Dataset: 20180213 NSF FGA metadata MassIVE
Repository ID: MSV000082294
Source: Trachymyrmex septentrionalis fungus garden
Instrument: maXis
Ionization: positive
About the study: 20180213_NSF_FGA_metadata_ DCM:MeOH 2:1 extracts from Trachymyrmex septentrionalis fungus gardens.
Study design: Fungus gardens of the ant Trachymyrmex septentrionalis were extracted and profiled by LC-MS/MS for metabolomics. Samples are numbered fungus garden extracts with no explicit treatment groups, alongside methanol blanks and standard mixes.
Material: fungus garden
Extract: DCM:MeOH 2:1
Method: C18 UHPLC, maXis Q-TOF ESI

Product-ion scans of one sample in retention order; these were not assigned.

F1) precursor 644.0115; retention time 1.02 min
{"peak_list": [[202.981, 9], [249.961, 9], [329.956, 8], [432.957, 9], [443.168, 7], [459.804, 8], [477.990, 10], [538.004, 9], [582.001, 14], [602.019, 30], [602.926, 7], [603.028, 11], [604.028, 13], [644.014, 100]]}

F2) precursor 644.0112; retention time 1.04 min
{"peak_list": [[310.013, 8], [312.925, 5], [364.792, 6], [479.102, 6], [522.918, 7], [577.758, 5], [582.018, 7], [602.018, 34], [602.072, 9], [604.027, 14], [639.976, 7], [640.244, 8], [640.996, 7], [644.015, 100]]}

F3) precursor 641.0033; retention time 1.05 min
{"peak_list": [[147.952, 12], [382.845, 9], [435.977, 7], [454.003, 12], [478.009, 16], [479.682, 8], [518.017, 12], [563.995, 9], [574.144, 12], [602.030, 100], [602.093, 7], [603.030, 14], [619.976, 8], [641.003, 13]]}

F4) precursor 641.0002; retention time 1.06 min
{"peak_list": [[271.965, 9], [415.959, 15], [454.764, 12], [480.939, 12], [517.971, 9], [538.005, 9], [540.016, 10], [562.034, 13], [582.032, 11], [601.876, 10], [602.024, 100], [602.131, 13], [603.027, 20], [603.080, 9]]}

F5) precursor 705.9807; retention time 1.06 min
{"peak_list": [[393.963, 9], [403.148, 8], [440.817, 9], [521.967, 9], [575.967, 8], [583.024, 10], [602.022, 37], [603.032, 14], [604.040, 9], [639.957, 9], [644.011, 100], [645.017, 13], [685.992, 25], [705.979, 58]]}

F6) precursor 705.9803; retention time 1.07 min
{"peak_list": [[186.031, 12], [316.944, 10], [463.722, 9], [499.716, 12], [575.941, 13], [581.997, 11], [602.034, 18], [606.044, 10], [622.020, 28], [644.002, 67], [645.009, 22], [665.982, 10], [686.987, 15], [705.979, 100]]}

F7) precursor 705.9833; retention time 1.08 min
{"peak_list": [[315.170, 12], [471.935, 12], [543.788, 12], [579.044, 13], [582.019, 12], [602.033, 67], [603.080, 16], [622.028, 16], [644.007, 68], [645.009, 31], [678.000, 13], [685.966, 26], [702.345, 12], [705.982, 100]]}

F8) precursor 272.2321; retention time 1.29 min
{"peak_list": [[100.110, 53], [122.059, 14], [140.069, 11], [148.919, 11], [160.916, 16], [203.072, 14], [209.163, 69], [227.175, 100], [228.182, 45]]}

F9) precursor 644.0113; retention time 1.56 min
{"peak_list": [[191.957, 13], [226.907, 15], [269.934, 17], [354.797, 17], [370.971, 18], [393.968, 23], [399.968, 14], [501.976, 22], [541.018, 13], [558.005, 18], [575.920, 15], [602.025, 100], [603.020, 19], [644.016, 91]]}

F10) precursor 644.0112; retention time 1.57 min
{"peak_list": [[242.930, 8], [288.985, 14], [302.854, 8], [327.858, 9], [364.695, 9], [393.962, 8], [497.955, 9], [506.819, 10], [522.000, 9], [582.019, 14], [602.018, 22], [603.016, 15], [641.021, 8], [644.011, 100]]}

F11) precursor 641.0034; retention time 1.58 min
{"peak_list": [[191.959, 10], [300.981, 11], [455.971, 9], [457.979, 10], [464.795, 9], [474.700, 9], [519.949, 10], [530.724, 11], [540.030, 9], [582.023, 18], [602.025, 100], [602.409, 13], [603.031, 48], [604.029, 19]]}

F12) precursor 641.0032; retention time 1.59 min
{"peak_list": [[167.054, 14], [172.190, 9], [296.958, 11], [297.986, 10], [313.201, 10], [321.687, 14], [327.993, 10], [350.246, 10], [378.857, 9], [517.991, 14], [535.977, 18], [540.001, 10], [602.018, 100], [603.016, 38]]}

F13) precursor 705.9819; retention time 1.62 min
{"peak_list": [[337.113, 11], [367.908, 12], [434.743, 11], [516.761, 14], [518.010, 15], [549.962, 11], [602.027, 66], [622.042, 18], [639.956, 21], [644.007, 100], [645.010, 17], [647.016, 11], [685.968, 22], [705.975, 51]]}

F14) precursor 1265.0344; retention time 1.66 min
{"peak_list": [[357.083, 5], [376.322, 8], [556.828, 9], [644.013, 100], [645.015, 10], [646.034, 18], [706.001, 5], [807.386, 6], [833.754, 6], [880.049, 6], [917.400, 5], [1090.917, 5], [1108.515, 5], [1208.769, 4]]}

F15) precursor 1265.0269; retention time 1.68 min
{"peak_list": [[590.231, 5], [591.787, 6], [622.073, 11], [643.145, 4], [643.912, 6], [644.016, 100], [645.016, 39], [646.008, 11], [660.657, 8], [888.823, 4], [1050.639, 5], [1065.483, 6], [1118.568, 8], [1145.723, 5]]}

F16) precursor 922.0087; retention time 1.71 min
{"peak_list": [[174.012, 10], [388.876, 9], [451.816, 5], [500.848, 17], [565.996, 12], [622.030, 18], [672.781, 16], [678.011, 14], [687.436, 10], [692.657, 11], [732.035, 5], [793.527, 8], [916.360, 7], [922.015, 100]]}

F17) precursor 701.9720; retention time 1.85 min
{"peak_list": [[352.018, 11], [453.187, 10], [541.999, 7], [549.683, 9], [563.682, 7], [564.642, 6], [566.682, 10], [602.017, 15], [603.217, 11], [624.043, 12], [644.009, 100], [645.037, 9], [659.963, 12], [685.959, 15]]}

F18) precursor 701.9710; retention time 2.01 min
{"peak_list": [[222.981, 11], [255.917, 12], [435.747, 15], [562.021, 20], [566.901, 18], [582.043, 21], [602.022, 34], [644.008, 100], [644.088, 19], [645.023, 39], [660.005, 20], [664.139, 13], [678.018, 12], [685.981, 13]]}

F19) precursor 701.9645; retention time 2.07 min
{"peak_list": [[254.919, 15], [517.953, 10], [558.010, 10], [561.051, 15], [565.954, 9], [582.008, 24], [602.021, 22], [622.016, 21], [644.015, 100], [645.032, 19], [685.985, 17], [693.941, 11], [697.867, 15], [699.956, 13]]}

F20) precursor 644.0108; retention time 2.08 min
{"peak_list": [[227.932, 10], [247.933, 9], [267.944, 8], [342.015, 7], [455.995, 10], [518.012, 7], [542.017, 8], [562.002, 10], [582.008, 12], [602.032, 41], [618.963, 8], [619.984, 9], [640.992, 13], [644.015, 100]]}

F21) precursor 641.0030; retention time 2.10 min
{"peak_list": [[458.966, 10], [474.087, 10], [504.955, 7], [512.970, 7], [539.995, 11], [555.957, 6], [563.023, 10], [583.017, 10], [590.636, 7], [602.019, 100], [602.069, 11], [603.037, 24], [634.419, 7], [641.002, 24]]}

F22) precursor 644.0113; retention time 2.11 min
{"peak_list": [[207.982, 12], [242.000, 10], [254.922, 11], [290.007, 9], [428.203, 12], [455.950, 11], [456.987, 9], [459.970, 13], [460.971, 9], [518.007, 25], [602.019, 63], [603.028, 24], [604.065, 12], [644.010, 100]]}

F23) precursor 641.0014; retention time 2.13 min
{"peak_list": [[286.978, 11], [297.887, 9], [321.000, 11], [393.937, 10], [457.869, 9], [472.760, 7], [518.015, 11], [559.938, 13], [562.015, 7], [563.950, 7], [582.014, 9], [583.008, 9], [602.022, 100], [603.034, 13]]}

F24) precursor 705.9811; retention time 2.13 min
{"peak_list": [[364.912, 10], [398.814, 12], [459.912, 13], [508.671, 13], [554.740, 10], [582.044, 10], [602.021, 85], [603.003, 17], [617.983, 16], [639.970, 13], [644.008, 70], [645.014, 19], [678.006, 11], [705.979, 100]]}

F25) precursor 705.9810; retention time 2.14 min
{"peak_list": [[309.996, 12], [371.962, 18], [393.014, 16], [450.761, 15], [552.660, 17], [582.053, 15], [602.029, 51], [617.988, 21], [622.032, 30], [644.003, 97], [644.879, 13], [645.021, 29], [685.972, 28], [705.984, 100]]}

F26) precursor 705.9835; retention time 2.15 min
{"peak_list": [[143.034, 16], [247.022, 13], [312.954, 24], [314.962, 13], [455.988, 24], [518.001, 18], [537.993, 13], [582.011, 39], [602.019, 87], [619.973, 16], [644.016, 100], [645.023, 28], [685.288, 17], [705.980, 85]]}

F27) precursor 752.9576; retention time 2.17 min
{"peak_list": [[120.987, 15], [452.934, 13], [526.083, 14], [582.002, 15], [591.901, 13], [594.736, 15], [602.030, 32], [603.972, 17], [643.995, 13], [671.904, 18], [705.979, 100], [706.976, 14], [711.922, 27], [715.959, 19]]}

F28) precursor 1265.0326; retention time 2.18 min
{"peak_list": [[270.890, 7], [404.765, 9], [506.804, 8], [563.782, 6], [576.072, 6], [592.810, 9], [596.192, 9], [603.007, 7], [643.934, 6], [644.009, 100], [644.890, 10], [645.014, 27], [764.783, 7], [854.086, 6]]}

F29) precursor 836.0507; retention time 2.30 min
{"peak_list": [[134.088, 6], [215.025, 100], [215.068, 5], [216.030, 21], [217.023, 19], [228.906, 4], [323.137, 6], [454.924, 4], [473.017, 7], [513.740, 4], [526.847, 5], [619.057, 4], [695.987, 6], [834.261, 4]]}

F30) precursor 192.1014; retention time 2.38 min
{"peak_list": [[98.988, 14], [105.067, 9], [107.068, 22], [117.053, 7], [134.059, 31], [135.044, 6], [135.069, 7], [149.082, 9], [150.093, 34], [151.095, 9], [169.032, 7], [174.091, 8], [181.067, 9], [192.099, 100]]}

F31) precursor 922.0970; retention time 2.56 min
{"peak_list": [[226.010, 5], [301.026, 6], [301.074, 100], [302.074, 19], [303.066, 4], [324.060, 6], [394.015, 6], [395.056, 5], [449.023, 6], [567.045, 4], [617.048, 5], [622.033, 6], [678.013, 4], [863.163, 5]]}

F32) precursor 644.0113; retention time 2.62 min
{"peak_list": [[200.954, 9], [301.092, 8], [323.054, 9], [338.932, 9], [386.949, 9], [455.992, 9], [462.227, 14], [542.022, 8], [582.024, 10], [602.023, 58], [603.033, 14], [619.972, 12], [639.968, 12], [644.007, 100]]}

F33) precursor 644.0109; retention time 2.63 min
{"peak_list": [[176.894, 20], [229.152, 12], [231.924, 14], [310.993, 12], [348.900, 15], [371.086, 12], [396.918, 14], [502.001, 15], [529.251, 12], [542.013, 14], [562.047, 13], [582.024, 24], [602.018, 100], [644.005, 65]]}

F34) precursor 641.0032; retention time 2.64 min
{"peak_list": [[318.989, 8], [330.003, 7], [337.991, 7], [411.168, 9], [435.903, 7], [484.734, 7], [518.010, 8], [540.005, 9], [562.022, 8], [582.019, 8], [602.026, 100], [603.027, 12], [619.969, 7], [641.011, 31]]}

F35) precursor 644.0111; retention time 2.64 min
{"peak_list": [[190.973, 8], [266.992, 5], [337.947, 6], [393.979, 6], [503.003, 7], [516.009, 5], [518.005, 7], [582.042, 12], [583.027, 6], [602.029, 100], [639.003, 5], [639.991, 11], [641.499, 5], [644.010, 53]]}

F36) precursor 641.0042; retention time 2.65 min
{"peak_list": [[168.962, 6], [193.900, 4], [415.910, 4], [425.998, 4], [513.976, 4], [539.984, 4], [582.009, 7], [582.058, 4], [582.127, 4], [602.025, 100], [603.024, 14], [617.946, 4], [619.968, 5], [630.998, 4]]}

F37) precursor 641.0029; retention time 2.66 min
{"peak_list": [[208.970, 5], [233.011, 6], [279.978, 4], [289.979, 7], [355.949, 4], [363.996, 4], [372.851, 4], [456.965, 5], [540.019, 4], [582.026, 11], [602.024, 100], [603.035, 32], [637.959, 4], [641.006, 25]]}

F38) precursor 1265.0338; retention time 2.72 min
{"peak_list": [[472.812, 9], [539.808, 7], [540.844, 12], [643.960, 16], [644.012, 100], [644.951, 9], [645.017, 21], [646.012, 9], [768.933, 16], [820.632, 7], [846.793, 18], [855.818, 13], [1104.187, 9], [1167.368, 10]]}

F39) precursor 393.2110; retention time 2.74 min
{"peak_list": [[149.020, 11], [149.196, 2], [206.081, 2], [244.938, 4], [270.978, 3], [311.159, 3], [313.933, 2], [353.959, 3], [355.953, 3], [393.210, 100]]}

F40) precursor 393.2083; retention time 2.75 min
{"peak_list": [[149.020, 6], [156.996, 5], [164.152, 5], [191.145, 3], [235.064, 5], [238.065, 5], [244.770, 5], [270.965, 8], [290.980, 6], [302.848, 4], [313.205, 4], [332.741, 3], [372.703, 5], [393.210, 100]]}

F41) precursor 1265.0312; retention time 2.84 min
{"peak_list": [[334.246, 10], [484.672, 6], [586.768, 11], [643.182, 6], [644.005, 100], [645.021, 25], [701.573, 5], [731.023, 5], [859.665, 6], [860.772, 12], [871.647, 7], [896.684, 7], [1099.752, 7], [1133.901, 7]]}

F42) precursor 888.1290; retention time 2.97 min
{"peak_list": [[240.909, 16], [251.871, 13], [267.107, 100], [294.856, 14], [411.918, 11], [500.780, 17], [544.896, 11], [617.829, 12], [619.751, 12], [644.003, 84], [645.008, 23], [648.922, 14], [660.657, 11], [685.644, 12]]}

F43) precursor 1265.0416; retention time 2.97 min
{"peak_list": [[267.128, 23], [451.125, 14], [520.547, 17], [560.832, 13], [622.017, 21], [623.058, 13], [625.078, 18], [644.009, 100], [645.003, 13], [704.965, 16], [761.869, 18], [811.260, 11], [899.339, 22], [1084.956, 12]]}

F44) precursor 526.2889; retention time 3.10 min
{"peak_list": [[150.880, 52], [197.014, 41], [289.980, 55], [304.833, 49], [317.060, 30], [338.155, 52], [353.084, 47], [422.856, 37], [445.051, 35], [491.109, 38], [526.290, 100]]}

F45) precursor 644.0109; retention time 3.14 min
{"peak_list": [[270.972, 15], [313.205, 9], [316.942, 11], [477.997, 13], [517.999, 9], [540.012, 14], [562.007, 22], [566.242, 9], [582.014, 17], [602.020, 100], [603.030, 11], [639.970, 18], [641.521, 12], [644.007, 95]]}

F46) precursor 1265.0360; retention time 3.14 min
{"peak_list": [[140.074, 7], [231.007, 8], [459.117, 10], [546.786, 11], [579.963, 6], [607.818, 10], [622.035, 11], [622.981, 6], [644.010, 100], [645.017, 25], [646.010, 6], [654.643, 6], [879.690, 5], [999.497, 7]]}

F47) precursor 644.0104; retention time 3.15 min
{"peak_list": [[189.936, 8], [279.982, 7], [436.976, 7], [459.976, 8], [518.014, 9], [565.692, 10], [577.740, 6], [582.029, 19], [602.022, 100], [603.027, 9], [637.973, 10], [639.949, 10], [640.989, 7], [644.014, 37]]}

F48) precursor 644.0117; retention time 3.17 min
{"peak_list": [[178.062, 7], [329.966, 9], [335.966, 9], [391.166, 11], [518.009, 8], [542.001, 11], [582.000, 13], [583.056, 15], [602.020, 100], [603.029, 15], [619.960, 13], [639.972, 10], [641.514, 7], [644.010, 67]]}

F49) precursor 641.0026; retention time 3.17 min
{"peak_list": [[227.989, 4], [243.936, 5], [405.973, 7], [455.986, 11], [472.436, 5], [518.031, 7], [540.001, 9], [550.076, 4], [601.929, 7], [602.025, 100], [603.026, 16], [617.965, 8], [637.980, 6], [640.996, 15]]}

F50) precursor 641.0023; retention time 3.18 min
{"peak_list": [[290.980, 4], [312.039, 4], [319.990, 5], [332.933, 4], [356.960, 5], [396.875, 4], [456.000, 4], [484.779, 5], [517.999, 8], [539.004, 5], [575.075, 4], [602.021, 100], [603.033, 13], [604.047, 4]]}

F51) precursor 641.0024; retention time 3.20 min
{"peak_list": [[280.961, 5], [286.839, 6], [329.995, 5], [348.153, 5], [372.953, 5], [478.007, 5], [518.019, 5], [530.931, 5], [540.006, 12], [582.032, 8], [602.021, 100], [603.032, 21], [622.036, 9], [641.007, 5]]}

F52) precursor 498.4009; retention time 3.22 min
{"peak_list": [[100.109, 26], [127.086, 14], [139.087, 20], [147.118, 13], [209.158, 18], [210.147, 41], [226.191, 30], [336.225, 28], [416.263, 13], [435.334, 43], [436.343, 25], [437.124, 14], [453.339, 100], [454.350, 34]]}

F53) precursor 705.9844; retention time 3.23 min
{"peak_list": [[155.967, 17], [264.915, 14], [366.126, 17], [465.117, 21], [519.813, 14], [530.887, 15], [570.226, 12], [583.025, 13], [596.638, 12], [602.029, 28], [644.008, 71], [644.585, 13], [664.883, 16], [705.978, 100]]}

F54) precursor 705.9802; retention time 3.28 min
{"peak_list": [[328.030, 13], [349.008, 11], [464.004, 14], [518.155, 11], [602.018, 61], [602.984, 19], [603.027, 12], [622.039, 14], [644.008, 100], [644.946, 13], [645.015, 18], [685.975, 17], [703.989, 12], [705.974, 32]]}

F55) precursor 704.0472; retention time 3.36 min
{"peak_list": [[178.050, 12], [227.952, 10], [327.950, 12], [410.799, 13], [439.043, 18], [450.817, 10], [488.845, 19], [602.015, 31], [602.051, 23], [644.014, 77], [645.000, 18], [685.976, 11], [701.394, 100], [702.391, 42]]}

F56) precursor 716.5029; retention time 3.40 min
{"peak_list": [[120.086, 19], [136.989, 18], [227.980, 15], [327.002, 15], [350.831, 18], [394.999, 20], [602.021, 100], [603.034, 21], [624.026, 15], [640.987, 59], [641.033, 20], [679.975, 15], [695.953, 38], [698.995, 14]]}

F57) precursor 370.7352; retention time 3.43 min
{"peak_list": [[133.095, 43], [151.041, 48], [228.908, 35], [230.878, 45], [259.973, 42], [279.977, 100], [284.891, 40], [286.294, 45], [288.984, 34], [290.981, 57], [298.986, 45], [317.143, 38], [320.096, 39], [338.105, 56]]}

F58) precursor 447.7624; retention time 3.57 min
{"peak_list": [[133.084, 89], [166.998, 24], [173.064, 45], [177.111, 100], [212.877, 22], [221.131, 34], [251.011, 34], [277.081, 22], [322.814, 22], [328.805, 31], [338.088, 30], [349.183, 24], [425.722, 26], [435.222, 34]]}

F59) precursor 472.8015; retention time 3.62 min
{"peak_list": [[133.084, 59], [144.080, 56], [225.139, 76], [240.129, 68], [242.185, 53], [297.011, 42], [310.194, 50], [335.137, 44], [340.812, 48], [353.324, 56], [366.247, 44], [463.271, 44], [469.740, 100], [470.796, 66]]}

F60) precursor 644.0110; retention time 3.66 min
{"peak_list": [[152.980, 13], [242.939, 8], [352.945, 8], [393.964, 9], [394.778, 8], [522.974, 10], [562.005, 16], [582.824, 10], [602.020, 100], [603.006, 8], [603.038, 15], [631.011, 9], [639.562, 9], [644.005, 45]]}
